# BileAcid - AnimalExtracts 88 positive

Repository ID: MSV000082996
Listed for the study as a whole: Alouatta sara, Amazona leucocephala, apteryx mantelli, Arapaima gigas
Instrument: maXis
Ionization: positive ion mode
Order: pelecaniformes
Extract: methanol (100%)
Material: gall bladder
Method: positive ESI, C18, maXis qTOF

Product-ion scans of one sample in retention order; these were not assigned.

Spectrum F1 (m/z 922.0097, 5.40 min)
211.205[19]|253.267[17]|264.270[16]|282.279[516]|283.282[135]|284.281[17]|300.288[21]|301.288[33]|488.281[10]|622.030[19]|644.008[11]|677.977[17]|789.988[15]|922.010[999]

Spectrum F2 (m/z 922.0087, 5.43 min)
252.270[27]|253.269[11]|264.269[21]|265.283[13]|282.279[378]|283.283[98]|284.285[13]|300.294[23]|437.192[10]|622.017[12]|677.981[11]|789.972[16]|792.006[9]|922.011[999]

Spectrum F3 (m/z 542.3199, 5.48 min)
104.109[186]|124.999[73]|142.941[72]|148.004[675]|184.074[999]|185.075[62]|258.113[49]|351.229[36]|415.260[46]|417.335[37]|424.477[38]|460.308[36]|524.293[41]|525.317[47]

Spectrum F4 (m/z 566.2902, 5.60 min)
126.021[94]|142.934[23]|163.110[33]|189.169[19]|208.177[26]|245.184[28]|258.188[19]|272.209[25]|277.202[21]|288.117[21]|302.145[21]|379.294[23]|417.980[25]|452.202[20]|457.342[21]|505.313[21]|566.289[999]

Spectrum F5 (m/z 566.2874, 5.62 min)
126.023[108]|131.054[46]|146.980[38]|153.132[40]|178.128[40]|241.198[42]|266.130[36]|391.164[36]|440.280[36]|482.031[38]|566.288[999]

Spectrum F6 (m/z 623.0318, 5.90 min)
269.936[48]|287.947[48]|289.943[71]|290.929[37]|291.940[42]|329.957[46]|331.952[100]|351.958[84]|352.944[38]|353.953[48]|393.970[192]|395.966[34]|413.976[165]|415.972[133]|455.988[185]|457.986[42]|475.994[219]|477.989[384]|478.989[44]|540.007[999]|541.008[98]|558.016[329]|559.020[43]|623.031[973]

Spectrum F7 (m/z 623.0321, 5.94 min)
269.936[35]|289.944[43]|290.929[43]|291.939[41]|331.954[96]|351.961[62]|353.955[40]|373.963[35]|393.969[196]|413.978[145]|415.972[126]|455.987[180]|457.983[60]|475.994[183]|477.988[340]|478.986[39]|540.006[958]|541.008[105]|558.017[300]|623.032[999]

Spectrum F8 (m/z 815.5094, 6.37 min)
98.986[51]|133.085[86]|178.111[51]|184.073[446]|185.078[74]|473.273[39]|644.016[41]|815.516[999]

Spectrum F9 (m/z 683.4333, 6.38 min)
133.084[33]|176.914[12]|177.119[20]|184.074[72]|185.076[17]|220.981[11]|326.045[14]|369.347[12]|413.925[12]|597.335[13]|622.029[19]|683.434[999]

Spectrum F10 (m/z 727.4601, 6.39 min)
146.985[13]|184.073[126]|329.213[14]|542.483[34]|543.498[13]|601.301[14]|641.361[13]|666.479[24]|725.562[30]|727.461[999]

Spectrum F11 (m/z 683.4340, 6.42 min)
164.980[36]|184.075[333]|622.028[79]|648.146[33]|683.436[999]

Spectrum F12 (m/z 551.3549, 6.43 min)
104.108[52]|125.001[16]|156.079[10]|171.060[29]|180.103[9]|181.036[9]|184.073[448]|185.078[54]|200.096[14]|205.055[10]|216.103[10]|228.020[9]|237.941[10]|287.145[13]|337.306[12]|367.324[16]|425.215[17]|465.227[11]|532.373[14]|551.355[999]

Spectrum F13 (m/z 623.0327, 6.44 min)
125.993[42]|269.939[42]|289.944[69]|290.925[42]|329.958[44]|331.954[108]|333.948[42]|351.960[87]|353.954[51]|393.971[215]|395.966[47]|413.976[141]|415.973[133]|455.987[195]|457.985[49]|475.994[239]|477.989[371]|478.984[44]|540.006[999]|541.009[103]|558.017[317]|559.019[40]|623.032[944]

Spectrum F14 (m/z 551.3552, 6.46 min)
104.107[159]|125.000[34]|184.073[999]|185.073[24]|258.109[36]|369.340[27]|551.354[298]

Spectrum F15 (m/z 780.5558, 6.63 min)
98.988[55]|146.981[147]|184.075[999]|185.075[52]|264.232[64]|305.249[63]|414.854[47]|561.006[49]|576.506[56]|597.489[104]|666.480[61]|722.484[56]|780.563[120]

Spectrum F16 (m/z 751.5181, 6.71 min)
125.003[24]|146.980[34]|184.074[158]|283.097[18]|342.005[22]|571.466[25]|695.451[19]|751.519[999]

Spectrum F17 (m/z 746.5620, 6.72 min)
133.085[65]|137.094[45]|177.114[104]|184.074[999]|185.076[79]|547.344[41]|573.205[42]|598.034[41]

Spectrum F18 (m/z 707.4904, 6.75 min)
124.997[22]|184.074[999]|185.078[120]|186.079[31]|707.492[290]

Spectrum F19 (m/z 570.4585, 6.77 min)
113.027[82]|131.067[58]|133.087[999]|134.088[98]|135.114[64]|177.113[960]|180.086[52]|184.075[85]|186.084[60]|195.122[81]|196.120[60]|221.134[94]|239.149[57]|240.158[52]|259.042[56]|265.167[95]|283.172[107]|327.201[251]|371.229[285]|372.224[68]|419.254[51]|509.278[110]|510.278[67]|531.261[103]|532.259[79]|561.267[54]|570.457[54]

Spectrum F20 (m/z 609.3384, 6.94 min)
105.071[28]|117.094[37]|184.073[121]|261.178[30]|269.138[29]|607.328[52]|609.339[999]

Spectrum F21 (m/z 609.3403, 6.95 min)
128.957[25]|184.074[70]|237.063[26]|408.466[22]|606.305[23]|609.338[999]

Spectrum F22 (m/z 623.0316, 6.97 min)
125.993[37]|247.931[35]|269.939[48]|289.943[65]|290.926[43]|291.939[40]|331.954[134]|333.947[34]|351.960[101]|353.955[56]|373.962[38]|393.970[188]|395.968[40]|413.978[151]|415.972[127]|416.965[37]|455.986[204]|457.981[76]|475.993[231]|477.989[382]|478.993[36]|540.006[999]|541.006[99]|558.015[348]|623.031[845]

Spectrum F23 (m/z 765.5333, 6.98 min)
133.088[61]|146.983[103]|184.075[727]|185.076[169]|192.022[51]|225.905[42]|333.102[43]|335.300[43]|464.275[42]|586.106[46]|602.024[54]|621.492[43]|624.502[45]|625.519[46]|765.533[999]

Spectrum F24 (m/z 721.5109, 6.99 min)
146.980[25]|151.073[26]|184.073[270]|284.133[31]|411.249[21]|457.998[21]|520.505[33]|542.482[54]|587.697[21]|666.476[34]|721.507[999]

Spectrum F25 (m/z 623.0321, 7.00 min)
125.992[37]|269.936[49]|289.942[80]|291.938[42]|311.949[36]|329.959[49]|331.953[133]|333.949[45]|351.961[82]|353.955[43]|393.970[210]|411.979[36]|413.978[141]|415.972[147]|455.989[180]|457.987[52]|475.994[203]|477.990[387]|478.990[40]|540.005[956]|541.007[132]|558.018[307]|559.022[46]|623.032[999]

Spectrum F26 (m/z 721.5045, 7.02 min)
184.072[289]|185.077[35]|330.219[20]|542.492[48]|666.489[57]|684.503[19]|721.506[999]

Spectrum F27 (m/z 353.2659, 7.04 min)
119.053[152]|124.999[76]|133.069[109]|153.163[62]|156.096[51]|184.073[999]|185.077[137]|230.144[55]|264.268[747]|265.272[162]|295.200[53]|353.267[183]

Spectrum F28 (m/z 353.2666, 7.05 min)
103.096[42]|119.054[61]|133.069[82]|169.094[50]|184.072[999]|185.078[125]|213.120[42]|225.103[44]|264.268[381]|265.273[89]|266.272[56]|353.267[50]

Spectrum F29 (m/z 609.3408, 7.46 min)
184.069[63]|267.128[35]|279.224[37]|311.296[42]|347.178[51]|348.147[34]|354.124[46]|609.346[999]

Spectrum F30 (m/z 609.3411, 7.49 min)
125.140[52]|147.083[53]|184.074[237]|255.155[62]|283.258[76]|607.386[53]|609.339[999]

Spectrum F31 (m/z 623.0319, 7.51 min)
269.939[36]|289.942[72]|291.939[37]|331.954[111]|333.951[38]|351.963[88]|353.957[36]|373.962[44]|393.971[227]|413.978[117]|415.972[128]|455.989[177]|457.981[66]|475.993[207]|477.990[397]|478.992[44]|540.007[980]|541.008[122]|558.018[318]|559.019[41]|623.033[999]

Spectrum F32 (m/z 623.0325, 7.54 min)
269.936[39]|289.945[45]|290.932[37]|291.941[38]|311.951[37]|331.954[124]|351.958[71]|353.954[54]|373.965[50]|393.972[208]|395.969[37]|413.978[110]|415.971[160]|455.987[196]|457.981[54]|475.992[218]|477.989[375]|478.986[43]|540.006[973]|541.010[116]|558.016[341]|559.022[41]|623.031[999]

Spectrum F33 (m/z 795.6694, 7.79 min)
184.073[165]|409.328[999]|410.331[172]|411.335[31]

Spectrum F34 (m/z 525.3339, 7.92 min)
104.110[42]|177.080[35]|184.073[129]|282.276[33]|296.255[32]|407.274[34]|522.598[100]|523.597[108]|525.333[999]

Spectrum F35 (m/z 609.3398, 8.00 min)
149.133[33]|163.083[41]|184.073[49]|357.206[35]|408.034[37]|461.267[35]|529.414[35]|589.254[36]|609.341[999]

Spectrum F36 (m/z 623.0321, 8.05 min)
269.938[45]|287.948[57]|289.944[57]|290.929[42]|291.941[39]|329.960[44]|331.955[113]|333.947[41]|351.959[98]|353.954[53]|373.964[42]|393.971[231]|395.966[44]|411.983[39]|413.977[146]|415.972[139]|455.988[270]|457.986[52]|475.994[261]|477.990[381]|478.984[47]|540.006[977]|541.007[115]|558.018[334]|559.017[37]|623.032[999]

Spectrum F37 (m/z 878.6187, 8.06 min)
135.113[39]|184.070[223]|252.269[53]|254.241[44]|264.269[999]|265.271[213]|268.002[60]|272.260[127]|273.267[41]|282.278[98]|283.282[61]|285.004[51]|303.987[44]|305.978[584]|506.489[123]|507.504[43]|518.489[427]|519.490[82]|520.496[88]|521.514[48]|536.503[293]|537.498[80]|538.522[83]|577.522[39]|597.187[42]|860.602[77]

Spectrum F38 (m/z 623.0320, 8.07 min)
287.947[54]|289.943[55]|290.928[43]|291.938[37]|329.956[52]|331.953[107]|333.948[40]|351.960[86]|353.954[48]|373.966[39]|391.975[39]|393.971[194]|395.966[47]|413.976[140]|415.972[146]|455.987[201]|457.983[62]|475.993[233]|477.990[377]|478.990[48]|540.006[999]|541.008[133]|558.015[299]|559.018[42]|623.031[978]

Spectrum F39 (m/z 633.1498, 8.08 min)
133.099[40]|184.076[81]|223.063[126]|224.063[72]|225.061[129]|226.045[67]|226.073[51]|227.039[90]|285.023[56]|287.004[78]|299.062[178]|300.061[56]|301.059[91]|302.056[77]|303.026[48]|303.059[77]|355.067[87]|356.060[62]|357.070[161]|358.072[83]|359.027[74]|360.019[86]|361.029[161]|362.020[64]|372.106[64]|373.104[58]|374.087[60]|633.152[999]

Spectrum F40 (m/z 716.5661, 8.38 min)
97.032[62]|165.160[55]|184.073[985]|185.081[55]|198.225[71]|204.088[56]|252.274[446]|254.256[65]|264.269[999]|265.265[206]|288.164[67]|335.189[60]|506.489[60]|518.495[173]|519.503[142]|520.504[76]|536.509[78]|575.501[189]|576.500[76]

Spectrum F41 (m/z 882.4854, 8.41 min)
184.072[61]|264.909[37]|289.986[38]|305.982[999]|306.982[173]|307.978[34]|441.298[40]|527.323[34]|769.485[38]|880.475[54]|882.490[166]

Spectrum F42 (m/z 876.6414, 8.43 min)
184.073[233]|185.074[59]|247.240[60]|252.268[106]|264.268[999]|265.269[195]|266.282[43]|268.008[45]|278.286[174]|282.280[252]|283.998[93]|303.987[88]|305.981[148]|321.122[41]|324.997[70]|504.519[55]|516.512[211]|532.261[41]|534.521[427]|535.517[182]|536.535[70]|562.261[42]|583.178[41]|858.624[90]

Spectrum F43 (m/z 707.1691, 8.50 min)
149.049[33]|167.056[65]|184.074[640]|185.077[89]|223.060[80]|224.064[51]|225.047[73]|226.049[49]|239.092[29]|285.013[79]|286.009[40]|287.006[82]|297.081[42]|299.064[96]|300.065[76]|301.056[142]|303.017[38]|355.073[168]|356.067[138]|357.066[257]|359.028[94]|360.027[87]|361.025[107]|375.079[41]|417.029[28]|430.091[37]|431.081[40]|707.170[999]

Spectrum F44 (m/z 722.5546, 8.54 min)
149.134[53]|184.072[397]|185.065[49]|186.083[52]|197.144[48]|247.172[49]|309.311[45]|311.312[47]|335.229[48]|441.303[62]|444.215[45]|720.530[73]|722.554[999]

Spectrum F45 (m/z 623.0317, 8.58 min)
287.949[48]|289.944[67]|291.940[40]|331.956[109]|351.961[83]|373.964[42]|393.970[208]|413.977[116]|415.972[129]|455.988[178]|457.983[68]|475.994[225]|477.989[391]|478.987[47]|540.006[994]|541.009[101]|558.018[334]|623.033[999]

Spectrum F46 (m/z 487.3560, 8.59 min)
183.079[22]|184.089[22]|259.105[31]|277.122[999]|278.127[301]|279.129[59]|319.170[250]|320.173[126]|485.363[27]|487.363[23]

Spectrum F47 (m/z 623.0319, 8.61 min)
287.948[39]|289.943[64]|331.955[122]|351.960[77]|353.956[51]|373.964[39]|393.969[210]|395.968[49]|413.977[119]|415.973[126]|455.988[167]|457.982[50]|475.995[228]|477.989[359]|478.986[39]|540.007[999]|541.010[123]|558.017[308]|559.021[38]|623.032[976]

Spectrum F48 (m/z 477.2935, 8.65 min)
106.075[71]|143.105[67]|147.117[119]|175.077[55]|245.057[69]|253.041[999]|254.043[242]|271.049[64]|299.063[100]|309.107[436]|310.110[139]|363.180[65]|365.166[191]|366.173[69]|475.287[64]

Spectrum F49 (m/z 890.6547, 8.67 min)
163.074[54]|184.075[132]|252.262[113]|264.268[999]|265.279[221]|274.088[73]|282.272[165]|284.294[134]|293.094[58]|307.145[68]|447.400[61]|530.528[65]|548.536[471]|549.545[190]|729.380[62]

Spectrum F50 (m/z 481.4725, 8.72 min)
107.086[29]|198.189[79]|225.233[88]|226.215[999]|227.219[163]|228.220[36]|243.242[34]|254.248[81]|281.294[95]|282.280[923]|283.283[146]|299.311[46]|310.306[38]|311.315[29]

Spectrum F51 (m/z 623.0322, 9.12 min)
269.936[47]|287.946[43]|289.944[72]|290.928[39]|329.957[43]|331.954[108]|333.949[37]|351.960[92]|353.956[45]|393.970[217]|395.968[37]|413.977[141]|415.973[137]|455.988[195]|457.984[64]|475.993[212]|477.990[414]|478.990[39]|540.006[999]|541.009[106]|558.018[343]|559.022[37]|623.032[975]
